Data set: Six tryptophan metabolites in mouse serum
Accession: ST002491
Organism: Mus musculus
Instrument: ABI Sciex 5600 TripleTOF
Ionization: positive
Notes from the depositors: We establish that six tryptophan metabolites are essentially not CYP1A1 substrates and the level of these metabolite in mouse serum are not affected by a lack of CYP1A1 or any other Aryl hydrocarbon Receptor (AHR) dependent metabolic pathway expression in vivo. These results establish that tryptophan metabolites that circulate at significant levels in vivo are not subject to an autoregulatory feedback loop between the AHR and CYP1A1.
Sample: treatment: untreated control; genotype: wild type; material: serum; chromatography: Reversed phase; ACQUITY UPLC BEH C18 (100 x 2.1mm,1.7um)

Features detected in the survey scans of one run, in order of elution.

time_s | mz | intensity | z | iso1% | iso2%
207 | 142.9611 | 2.0e2 | - | - | -
207 | 184.0595 | 1.6e2 | - | - | -
207 | 605.3905 | 1.6e2 | - | - | -
207 | 256.0786 | 1.3e2 | - | - | -
207 | 184.9861 | 1.2e2 | - | - | -
207 | 563.3788 | 1.1e2 | - | - | -
207 | 156.0422 | 1.0e2 | - | - | -
207 | 110.9602 | 8.3e1 | - | - | -
207 | 139.9862 | 6.1e1 | - | - | -
209 | 153.0546 | 3.1e2 | - | - | -
209 | 279.1789 | 2.8e2 | - | - | -
209 | 413.2676 | 2.7e2 | - | - | -
209 | 200.0348 | 2.6e2 | - | - | -
209 | 338.2215 | 2.1e2 | - | - | -
209 | 368.2745 | 2.0e2 | - | - | -
209 | 289.2016 | 1.7e2 | - | - | -
209 | 229.0701 | 1.7e2 | - | - | -
209 | 116.0711 | 1.5e2 | - | - | -
209 | 56.9417 | 1.4e2 | - | - | -
209 | 357.1563 | 1.0e2 | - | - | -
209 | 234.0996 | 1.0e2 | - | - | -
209 | 80.0491 | 9.7e1 | - | - | -
209 | 123.0436 | 8.4e1 | - | - | -
212 | 283.1204 | 1.3e2 | - | - | -
212 | 108.0806 | 1.3e2 | - | - | -
212 | 223.0633 | 8.6e1 | - | - | -
212 | 334.0452 | 6.6e1 | - | - | -
214 | 440.1680 | 4.7e2 | - | - | -
214 | 336.1319 | 3.6e2 | - | - | -
214 | 113.0597 | 2.9e2 | - | - | -
214 | 55.0076 | 2.6e2 | - | - | -
214 | 149.0599 | 2.0e2 | - | - | -
214 | 121.0644 | 1.7e2 | - | - | -
214 | 209.1287 | 1.3e2 | - | - | -
216 | 122.0960 | 2.2e2 | - | - | -
219 | 195.1224 | 4.1e2 | - | - | -
219 | 173.0799 | 2.9e2 | - | - | -
219 | 360.2091 | 1.5e2 | - | - | -
219 | 201.0751 | 1.2e2 | - | - | -
221 | 185.0797 | 5.8e2 | - | - | -
221 | 213.0747 | 4.0e2 | - | - | -
221 | 343.1734 | 3.8e2 | - | - | -
221 | 821.3781 | 3.8e2 | - | - | -
221 | 236.9410 | 3.4e2 | - | - | -
221 | 520.3393 | 3.1e2 | - | - | -
221 | 182.9623 | 3.0e2 | - | - | -
221 | 214.1144 | 1.5e2 | - | - | -
223 | 426.1018 | 1.4e3 | - | - | -
223 | 187.0945 | 7.9e2 | - | - | -
223 | 341.0977 | 1.7e2 | - | - | -
223 | 139.0745 | 1.6e2 | - | - | -
223 | 547.3476 | 8.8e1 | - | - | -
226 | 255.0835 | 3.2e2 | - | - | -
226 | 387.1975 | 2.3e2 | - | - | -
226 | 459.2585 | 2.0e2 | - | - | -
226 | 199.0593 | 1.7e2 | - | - | -
226 | 126.9668 | 1.5e2 | - | - | -
228 | 225.0740 | 1.5e3 | - | - | -
228 | 391.2859 | 9.5e2 | - | - | -
228 | 335.1313 | 7.6e2 | - | - | -
228 | 113.9629 | 7.2e2 | - | - | -
228 | 101.0590 | 7.1e2 | - | - | -
228 | 820.8759 | 5.5e2 | - | - | -
228 | 332.2144 | 4.8e2 | - | - | -
228 | 82.9966 | 4.3e2 | - | - | -
228 | 251.1860 | 4.2e2 | - | - | -
228 | 249.1845 | 3.9e2 | - | - | -
228 | 129.0539 | 3.8e2 | - | - | -
228 | 343.1776 | 3.6e2 | - | - | -
228 | 489.3062 | 3.2e2 | - | - | -
228 | 373.1010 | 3.2e2 | - | - | -
228 | 172.9795 | 2.9e2 | - | - | -
228 | 183.0638 | 2.5e2 | - | - | -
228 | 177.9503 | 1.8e2 | - | - | -
228 | 200.0958 | 1.6e2 | - | - | -
228 | 291.9522 | 1.4e2 | - | - | -
231 | 255.0599 | 6.6e2 | - | - | -
233 | 258.1419 | 2.0e2 | - | - | -
235 | 247.1295 | 1.8e3 | - | - | -
235 | 228.0829 | 1.3e3 | - | - | -
235 | 249.0615 | 9.2e2 | - | - | -
235 | 613.1635 | 8.0e2 | - | - | -
235 | 157.0827 | 6.5e2 | - | - | -
235 | 345.1873 | 4.4e2 | - | - | -
235 | 279.0969 | 2.2e2 | - | - | -
235 | 139.1109 | 1.7e2 | - | - | -
238 | 425.3110 | 9.0e2 | - | - | -
238 | 301.1630 | 8.9e2 | - | - | -
238 | 299.1476 | 6.3e2 | - | - | -
238 | 96.9606 | 6.1e2 | - | - | -
238 | 335.1275 | 5.3e2 | - | - | -
238 | 387.2058 | 4.3e2 | - | - | -
238 | 348.1790 | 4.1e2 | - | - | -
238 | 142.9621 | 3.5e2 | - | - | -
238 | 182.9860 | 3.0e2 | - | - | -
238 | 125.9857 | 2.5e2 | - | - | -
240 | 309.2266 | 7.6e2 | - | - | -
240 | 257.2490 | 7.3e2 | - | - | -
240 | 401.2151 | 5.5e2 | - | - | -
240 | 269.1366 | 3.6e2 | - | - | -
